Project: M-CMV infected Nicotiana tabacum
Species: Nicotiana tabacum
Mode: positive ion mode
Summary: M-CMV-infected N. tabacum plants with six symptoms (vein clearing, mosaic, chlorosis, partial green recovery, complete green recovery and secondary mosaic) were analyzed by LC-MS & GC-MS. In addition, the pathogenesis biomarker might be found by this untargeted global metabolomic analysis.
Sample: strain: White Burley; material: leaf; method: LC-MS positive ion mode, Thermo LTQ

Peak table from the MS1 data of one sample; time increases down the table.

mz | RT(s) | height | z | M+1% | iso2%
749.9 | 317 | 1.0e4 | - | - | -
931.6 | 317 | 1.0e4 | - | - | -
389.5 | 317 | 2.9e4 | 1 | 37 | -
527.7 | 317 | 2.6e4 | 1 | 38 | -
863.8 | 317 | 1.8e4 | - | - | -
371.6 | 317 | 1.7e4 | - | - | -
715.1 | 317 | 1.6e4 | - | - | -
535.6 | 317 | 1.3e4 | - | - | -
723.7 | 317 | 1.1e4 | - | - | -
823.2 | 317 | 9.6e3 | - | - | -
355.2 | 318 | 3.6e4 | - | - | -
706.9 | 318 | 2.5e4 | - | - | -
679.8 | 318 | 1.8e4 | - | - | -
643.0 | 318 | 1.6e4 | - | - | -
713.8 | 318 | 1.6e4 | - | - | -
276.2 | 318 | 1.4e4 | - | - | -
629.4 | 318 | 1.3e4 | - | - | -
678.6 | 318 | 1.2e4 | - | - | -
334.3 | 318 | 1.1e4 | - | - | -
599.6 | 318 | 1.0e4 | - | - | -
105.1 | 318 | 2.2e4 | - | - | -
300.1 | 318 | 1.8e4 | - | - | -
653.8 | 318 | 1.5e4 | - | - | -
859.5 | 318 | 1.4e4 | 1 | 77 | -
967.8 | 318 | 1.3e4 | - | - | -
422.9 | 318 | 1.3e4 | - | - | -
631.9 | 318 | 1.1e4 | - | - | -
993.1 | 318 | 1.1e4 | - | - | -
531.3 | 319 | 3.5e4 | - | - | -
314.2 | 319 | 2.8e4 | - | - | -
220.1 | 319 | 2.1e4 | - | - | -
372.3 | 319 | 2.0e4 | - | - | -
417.3 | 319 | 1.8e4 | - | - | -
865.0 | 319 | 1.6e4 | 1 | 72 | -
614.4 | 319 | 1.5e4 | - | - | -
738.8 | 319 | 1.2e4 | - | - | -
556.2 | 319 | 4.3e4 | 1 | 22 | -
317.4 | 319 | 3.8e4 | - | - | -
615.5 | 319 | 2.0e4 | - | - | -
595.2 | 319 | 1.7e4 | - | - | -
992.8 | 319 | 1.5e4 | 1 | 82 | -
618.7 | 319 | 1.4e4 | - | - | -
368.7 | 319 | 1.4e4 | - | - | -
416.6 | 319 | 1.2e4 | - | - | -
620.8 | 319 | 1.1e4 | - | - | -
441.4 | 319 | 1.0e4 | - | - | -
959.0 | 319 | 1.0e4 | - | - | -
529.9 | 319 | 1.0e4 | - | - | -
994.9 | 319 | 5.2e4 | 1 | 64 | 28
294.5 | 319 | 3.9e4 | - | - | -
149.0 | 319 | 3.8e4 | - | - | -
522.7 | 319 | 3.1e4 | 1 | 48 | -
313.0 | 319 | 2.2e4 | - | - | -
687.6 | 319 | 1.4e4 | - | - | -
784.6 | 319 | 1.2e4 | - | - | -
90.2 | 319 | 1.1e4 | - | - | -
541.0 | 319 | 1.1e4 | - | - | -
659.8 | 319 | 1.0e4 | - | - | -
483.4 | 320 | 2.5e4 | 1 | 29 | -
612.3 | 320 | 1.4e4 | - | - | -
406.8 | 320 | 1.2e4 | - | - | -
498.6 | 320 | 1.1e4 | - | - | -
640.7 | 320 | 1.0e4 | - | - | -
306.2 | 320 | 5.1e4 | - | - | -
572.4 | 320 | 4.0e4 | - | - | -
880.3 | 320 | 3.3e4 | 1 | 73 | -
351.4 | 320 | 1.5e4 | - | - | -
854.2 | 320 | 1.4e4 | - | - | -
616.8 | 320 | 1.2e4 | - | - | -
378.5 | 320 | 1.0e4 | - | - | -
571.3 | 321 | 1.9e4 | - | - | -
673.6 | 321 | 1.9e4 | - | - | -
321.7 | 321 | 1.3e4 | - | - | -
553.5 | 321 | 1.3e4 | - | - | -
334.2 | 321 | 1.3e4 | - | - | -
569.9 | 321 | 1.1e4 | - | - | -
951.7 | 321 | 1.1e4 | - | - | -
765.4 | 321 | 1.0e4 | - | - | -
296.3 | 321 | 2.4e4 | - | - | -
716.6 | 321 | 2.2e4 | - | - | -
639.6 | 321 | 2.0e4 | - | - | -
974.7 | 321 | 1.6e4 | 1 | 71 | -
903.7 | 321 | 1.5e4 | - | - | -
775.9 | 321 | 1.4e4 | - | - | -
812.4 | 321 | 1.3e4 | - | - | -
855.7 | 321 | 1.3e4 | - | - | -
173.1 | 321 | 1.3e4 | - | - | -
916.0 | 321 | 1.1e4 | - | - | -
684.4 | 321 | 1.1e4 | - | - | -
934.8 | 321 | 1.0e4 | - | - | -
685.4 | 321 | 1.0e4 | - | - | -
415.5 | 321 | 9.9e3 | - | - | -
421.4 | 322 | 5.2e4 | 1 | 36 | -
552.2 | 322 | 3.4e4 | - | - | -
861.8 | 322 | 2.5e4 | - | - | -
977.8 | 322 | 2.3e4 | 1 | 74 | -
487.9 | 322 | 2.0e4 | - | - | -
953.8 | 322 | 1.9e4 | 1 | 75 | -
274.3 | 322 | 1.8e4 | - | - | -
856.4 | 322 | 1.4e4 | - | - | -
654.6 | 322 | 1.3e4 | - | - | -
705.8 | 322 | 1.3e4 | - | - | -
216.4 | 322 | 1.2e4 | - | - | -
972.6 | 322 | 1.2e4 | - | - | -
471.4 | 322 | 1.1e4 | - | - | -
737.8 | 322 | 1.0e4 | - | - | -
601.6 | 322 | 9.7e3 | - | - | -
200.3 | 322 | 2.3e4 | - | - | -
610.2 | 322 | 1.5e4 | - | - | -
927.1 | 322 | 1.1e4 | - | - | -
982.9 | 322 | 1.1e4 | - | - | -
423.3 | 323 | 4.1e4 | 1 | 31 | -
793.8 | 323 | 3.1e4 | - | - | -
461.8 | 323 | 2.3e4 | - | - | -
810.4 | 323 | 1.4e4 | - | - | -
365.5 | 323 | 1.3e4 | - | - | -
984.5 | 323 | 1.2e4 | - | - | -
841.7 | 323 | 1.1e4 | - | - | -
915.7 | 323 | 1.1e4 | - | - | -
924.9 | 323 | 1.1e4 | 1 | 85 | -
655.6 | 323 | 1.1e4 | - | - | -
259.3 | 323 | 1.0e4 | - | - | -
427.5 | 323 | 9.9e3 | - | - | -
785.4 | 323 | 9.8e3 | - | - | -
241.3 | 323 | 9.8e3 | - | - | -
918.6 | 323 | 9.7e3 | - | - | -
322.3 | 323 | 3.7e4 | - | - | -
880.4 | 323 | 3.3e4 | - | - | -
904.5 | 323 | 2.3e4 | - | - | -
879.4 | 323 | 1.9e4 | - | - | -
716.0 | 323 | 1.9e4 | - | - | -
386.4 | 323 | 1.5e4 | - | - | -
385.5 | 323 | 1.5e4 | - | - | -
910.9 | 323 | 1.4e4 | - | - | -
829.1 | 323 | 1.4e4 | - | - | -
913.9 | 323 | 1.0e4 | - | - | -
160.2 | 323 | 9.6e3 | - | - | -
369.3 | 323 | 4.8e4 | 1 | 25 | -
794.9 | 323 | 3.4e4 | - | - | -
387.3 | 323 | 2.8e4 | - | - | -
693.6 | 323 | 2.2e4 | - | - | -
981.9 | 323 | 1.7e4 | - | - | -
636.6 | 323 | 1.6e4 | - | - | -
461.5 | 323 | 1.5e4 | - | - | -
790.9 | 323 | 1.3e4 | - | - | -
676.9 | 323 | 1.2e4 | - | - | -
916.8 | 323 | 1.1e4 | - | - | -
757.5 | 323 | 1.1e4 | - | - | -
743.7 | 324 | 2.6e4 | - | - | -
959.8 | 324 | 2.0e4 | - | - | -
643.8 | 324 | 1.9e4 | - | - | -
834.5 | 324 | 1.8e4 | - | - | -
964.2 | 324 | 1.3e4 | - | - | -
441.9 | 324 | 1.3e4 | - | - | -
275.4 | 324 | 9.9e3 | - | - | -
882.2 | 324 | 4.0e4 | 1 | 51 | -
715.4 | 324 | 3.0e4 | - | - | -
714.5 | 324 | 2.0e4 | - | - | -
607.6 | 324 | 1.8e4 | - | - | -
860.7 | 324 | 1.8e4 | - | - | -
739.4 | 324 | 1.6e4 | - | - | -
970.9 | 324 | 1.5e4 | - | - | -
771.5 | 324 | 1.4e4 | - | - | -
884.5 | 324 | 9.7e3 | - | - | -
397.3 | 325 | 4.0e4 | 1 | 31 | -
403.2 | 325 | 3.8e4 | - | - | -
206.2 | 325 | 2.4e4 | - | - | -
717.6 | 325 | 1.9e4 | - | - | -
907.0 | 325 | 1.7e4 | - | - | -
425.5 | 325 | 1.6e4 | - | - | -
442.4 | 325 | 1.5e4 | - | - | -
922.8 | 325 | 1.5e4 | - | - | -
599.4 | 325 | 1.2e4 | - | - | -
957.3 | 325 | 9.5e3 | - | - | -
323.3 | 325 | 4.2e4 | - | - | -
397.0 | 325 | 3.3e4 | - | - | -
231.2 | 325 | 1.4e4 | - | - | -
479.7 | 326 | 3.5e4 | 1 | 50 | -
541.5 | 326 | 1.0e4 | - | - | -
962.5 | 326 | 2.3e4 | - | - | -
286.3 | 326 | 1.9e4 | - | - | -
395.4 | 326 | 1.8e4 | - | - | -
663.7 | 326 | 1.7e4 | - | - | -
987.9 | 326 | 1.7e4 | - | - | -
394.4 | 326 | 1.1e4 | - | - | -
906.5 | 326 | 1.1e4 | - | - | -
852.4 | 326 | 1.0e4 | - | - | -
648.8 | 326 | 1.0e4 | - | - | -
943.7 | 326 | 1.0e4 | - | - | -
260.2 | 326 | 9.8e3 | - | - | -
345.4 | 326 | 5.1e4 | - | - | -
945.8 | 326 | 3.5e4 | 1 | 57 | -
819.8 | 326 | 2.9e4 | - | - | -
531.6 | 326 | 2.6e4 | - | - | -
445.5 | 326 | 2.1e4 | - | - | -
797.9 | 326 | 1.8e4 | - | - | -
835.6 | 326 | 1.7e4 | 1 | 80 | -
631.8 | 326 | 1.7e4 | - | - | -
949.1 | 326 | 1.6e4 | - | - | -
664.6 | 326 | 1.6e4 | - | - | -
815.5 | 326 | 1.3e4 | - | - | -
834.1 | 326 | 1.3e4 | - | - | -
822.0 | 326 | 1.2e4 | - | - | -
898.3 | 326 | 1.1e4 | - | - | -
488.4 | 326 | 1.1e4 | - | - | -
944.8 | 326 | 1.1e4 | - | - | -
485.6 | 326 | 1.1e4 | - | - | -
449.6 | 326 | 1.0e4 | - | - | -
706.8 | 326 | 1.0e4 | - | - | -
498.6 | 326 | 9.5e3 | - | - | -
353.4 | 327 | 3.1e4 | - | - | -
969.9 | 327 | 2.7e4 | - | - | -
968.9 | 327 | 1.9e4 | - | - | -
672.7 | 327 | 1.6e4 | - | - | -
646.5 | 327 | 1.5e4 | - | - | -
877.6 | 327 | 1.5e4 | - | - | -
919.7 | 327 | 1.4e4 | - | - | -
591.8 | 327 | 1.3e4 | - | - | -
869.8 | 327 | 9.7e3 | - | - | -
297.4 | 327 | 3.0e4 | - | - | -
916.1 | 328 | 2.2e4 | - | - | -
964.7 | 328 | 2.2e4 | - | - | -
269.3 | 328 | 1.9e4 | - | - | -
86.3 | 328 | 4.1e4 | - | - | -
702.6 | 328 | 3.0e4 | - | - | -
863.8 | 328 | 2.7e4 | - | - | -
332.3 | 328 | 2.5e4 | - | - | -
644.6 | 328 | 2.2e4 | - | - | -
822.7 | 328 | 2.0e4 | - | - | -
853.7 | 328 | 1.7e4 | - | - | -
697.6 | 328 | 1.7e4 | - | - | -
811.7 | 328 | 1.3e4 | - | - | -
893.4 | 328 | 1.2e4 | - | - | -
476.5 | 328 | 1.2e4 | - | - | -
995.7 | 328 | 1.2e4 | - | - | -
270.3 | 328 | 1.1e4 | - | - | -
565.7 | 328 | 1.1e4 | - | - | -
642.6 | 329 | 3.4e4 | 1 | 52 | -
880.7 | 329 | 3.3e4 | - | - | -
300.4 | 329 | 3.0e4 | - | - | -
809.8 | 329 | 2.2e4 | - | - | -
866.9 | 329 | 2.0e4 | - | - | -
804.3 | 329 | 1.9e4 | - | - | -
686.5 | 329 | 1.8e4 | - | - | -
859.9 | 329 | 1.7e4 | - | - | -
338.5 | 329 | 1.4e4 | - | - | -
855.0 | 329 | 1.3e4 | - | - | -
179.3 | 329 | 9.6e3 | - | - | -
299.3 | 329 | 3.5e4 | - | - | -
560.6 | 329 | 2.7e4 | - | - | -
639.7 | 329 | 2.3e4 | - | - | -
319.3 | 329 | 2.0e4 | - | - | -
397.3 | 329 | 1.8e4 | - | - | -
298.4 | 329 | 1.8e4 | - | - | -
233.3 | 329 | 1.6e4 | - | - | -
320.4 | 329 | 1.5e4 | - | - | -
628.6 | 329 | 1.5e4 | - | - | -
751.8 | 329 | 1.3e4 | - | - | -
396.5 | 329 | 9.5e3 | - | - | -
577.6 | 329 | 2.8e4 | - | - | -
684.5 | 329 | 2.4e4 | - | - | -
829.8 | 329 | 2.4e4 | - | - | -
607.0 | 329 | 2.2e4 | 1 | 62 | -
831.7 | 329 | 1.7e4 | 1 | 74 | -
826.6 | 329 | 1.6e4 | - | - | -
855.8 | 329 | 1.5e4 | - | - | -
411.5 | 329 | 1.0e4 | - | - | -
775.8 | 330 | 3.7e4 | 1 | 60 | -
845.8 | 330 | 2.9e4 | - | - | -
640.6 | 330 | 2.8e4 | - | - | -
695.7 | 330 | 2.8e4 | - | - | -
856.8 | 330 | 1.7e4 | - | - | -
615.6 | 330 | 1.7e4 | - | - | -
955.9 | 330 | 1.6e4 | - | - | -
840.5 | 330 | 1.6e4 | - | - | -
618.7 | 330 | 1.5e4 | - | - | -
898.7 | 330 | 1.4e4 | 1 | 71 | -
756.3 | 330 | 1.3e4 | - | - | -
689.7 | 330 | 1.3e4 | - | - | -
690.7 | 330 | 1.2e4 | - | - | -
658.5 | 330 | 1.2e4 | - | - | -
417.5 | 330 | 1.1e4 | - | - | -
871.6 | 330 | 1.1e4 | - | - | -
996.8 | 330 | 9.8e3 | - | - | -
893.9 | 330 | 9.8e3 | - | - | -
542.6 | 330 | 5.1e4 | - | - | -
909.8 | 330 | 3.5e4 | - | - | -
641.7 | 330 | 3.1e4 | - | - | -
645.8 | 330 | 2.7e4 | - | - | -
803.9 | 330 | 2.2e4 | - | - | -
619.5 | 330 | 2.1e4 | 1 | 61 | -
859.1 | 330 | 2.1e4 | - | - | -
820.9 | 330 | 2.0e4 | - | - | -
728.6 | 330 | 2.0e4 | - | - | -
850.8 | 330 | 2.0e4 | - | - | -
735.8 | 330 | 1.9e4 | 1 | 32 | -
610.3 | 330 | 1.9e4 | - | - | -
841.5 | 330 | 1.8e4 | - | - | -
649.9 | 330 | 1.7e4 | - | - | -
599.1 | 330 | 1.6e4 | - | - | -
854.6 | 330 | 1.6e4 | - | - | -
431.5 | 330 | 1.6e4 | - | - | -
415.5 | 330 | 1.4e4 | - | - | -
612.0 | 330 | 1.4e4 | - | - | -
730.5 | 330 | 1.4e4 | - | - | -
742.6 | 330 | 1.3e4 | - | - | -
173.1 | 330 | 1.3e4 | - | - | -
616.8 | 330 | 1.3e4 | - | - | -
383.5 | 330 | 1.3e4 | - | - | -
218.1 | 330 | 1.2e4 | - | - | -
522.7 | 330 | 1.1e4 | - | - | -
754.0 | 330 | 1.1e4 | - | - | -
651.7 | 331 | 4.6e4 | - | - | -
963.9 | 331 | 4.1e4 | 1 | 64 | -
815.8 | 331 | 4.1e4 | 1 | 61 | -
745.7 | 331 | 4.0e4 | 1 | 57 | -
323.4 | 331 | 3.4e4 | - | - | -
879.9 | 331 | 3.2e4 | - | - | -
917.6 | 331 | 3.0e4 | 1 | 44 | -
882.7 | 331 | 2.7e4 | - | - | -
315.6 | 331 | 2.6e4 | - | - | -
478.5 | 331 | 2.5e4 | - | - | -
863.6 | 331 | 2.2e4 | - | - | -
878.8 | 331 | 2.1e4 | - | - | -
864.8 | 331 | 1.9e4 | - | - | -
812.4 | 331 | 1.8e4 | 1 | 55 | -
777.8 | 331 | 1.8e4 | - | - | -
294.5 | 331 | 1.8e4 | - | - | -
283.3 | 331 | 1.7e4 | - | - | -
912.9 | 331 | 1.6e4 | 1 | 89 | -
883.2 | 331 | 1.6e4 | - | - | -
805.8 | 331 | 1.5e4 | - | - | -
731.9 | 331 | 1.5e4 | - | - | -
104.1 | 331 | 1.4e4 | - | - | -
807.9 | 331 | 1.4e4 | - | - | -
707.8 | 331 | 1.4e4 | 1 | 70 | -
327.4 | 331 | 1.3e4 | - | - | -
958.6 | 331 | 1.3e4 | - | - | -
900.4 | 331 | 1.2e4 | - | - | -
874.8 | 331 | 1.2e4 | - | - | -
288.2 | 331 | 1.1e4 | - | - | -
942.7 | 331 | 1.1e4 | - | - | -
675.7 | 331 | 1.1e4 | - | - | -
430.7 | 331 | 1.1e4 | - | - | -
994.9 | 331 | 1.0e4 | - | - | -
277.3 | 331 | 9.9e3 | - | - | -
674.6 | 331 | 9.8e3 | - | - | -
553.9 | 331 | 5.1e4 | - | - | -
384.5 | 331 | 4.9e4 | 1 | 40 | 16
601.4 | 331 | 3.7e4 | 1 | 50 | -
721.8 | 331 | 3.6e4 | - | - | -
600.5 | 331 | 3.2e4 | - | - | -
652.9 | 331 | 3.2e4 | - | - | -
791.8 | 331 | 3.1e4 | 1 | 69 | -
905.8 | 331 | 3.1e4 | - | - | -
810.6 | 331 | 2.9e4 | 1 | 52 | -
916.6 | 331 | 2.9e4 | - | - | -
740.6 | 331 | 2.7e4 | - | - | -
959.4 | 331 | 2.6e4 | - | - | -
660.7 | 331 | 2.3e4 | 1 | 34 | -
793.7 | 331 | 2.3e4 | - | - | -
791.0 | 331 | 2.2e4 | - | - | -
647.5 | 331 | 2.2e4 | - | - | -
915.7 | 331 | 2.1e4 | - | - | -
958.1 | 331 | 2.0e4 | - | - | -
685.8 | 331 | 1.9e4 | - | - | -
679.7 | 331 | 1.8e4 | - | - | -
911.9 | 331 | 1.7e4 | - | - | -
719.6 | 331 | 1.7e4 | 1 | 39 | -
580.5 | 331 | 1.6e4 | - | - | -
840.7 | 331 | 1.5e4 | - | - | -
914.8 | 331 | 1.4e4 | - | - | -
376.2 | 331 | 1.4e4 | - | - | -
257.4 | 331 | 1.4e4 | - | - | -
623.8 | 331 | 1.4e4 | - | - | -
673.9 | 331 | 1.3e4 | - | - | -
897.7 | 331 | 1.0e4 | - | - | -
847.9 | 332 | 4.3e4 | 1 | 73 | -
929.5 | 332 | 2.9e4 | 1 | 40 | -
703.7 | 332 | 2.9e4 | 1 | 38 | -
672.5 | 332 | 2.7e4 | - | - | -
328.3 | 332 | 2.6e4 | - | - | -
928.5 | 332 | 2.6e4 | - | - | -
539.5 | 332 | 2.0e4 | - | - | -
636.0 | 332 | 2.0e4 | - | - | -
744.4 | 332 | 2.0e4 | - | - | -
596.6 | 332 | 1.8e4 | - | - | -
485.7 | 332 | 1.7e4 | - | - | -
426.3 | 332 | 1.6e4 | - | - | -
985.2 | 332 | 1.5e4 | - | - | -
922.8 | 332 | 1.4e4 | 1 | 82 | -
463.4 | 332 | 1.4e4 | - | - | -
377.4 | 332 | 1.3e4 | - | - | -
657.9 | 332 | 1.2e4 | - | - | -
752.7 | 332 | 1.1e4 | - | - | -
414.4 | 332 | 1.0e4 | - | - | -
565.7 | 332 | 1.0e4 | - | - | -
441.6 | 332 | 9.9e3 | - | - | -
677.6 | 332 | 2.9e4 | 1 | 59 | -
836.9 | 332 | 2.8e4 | - | - | -
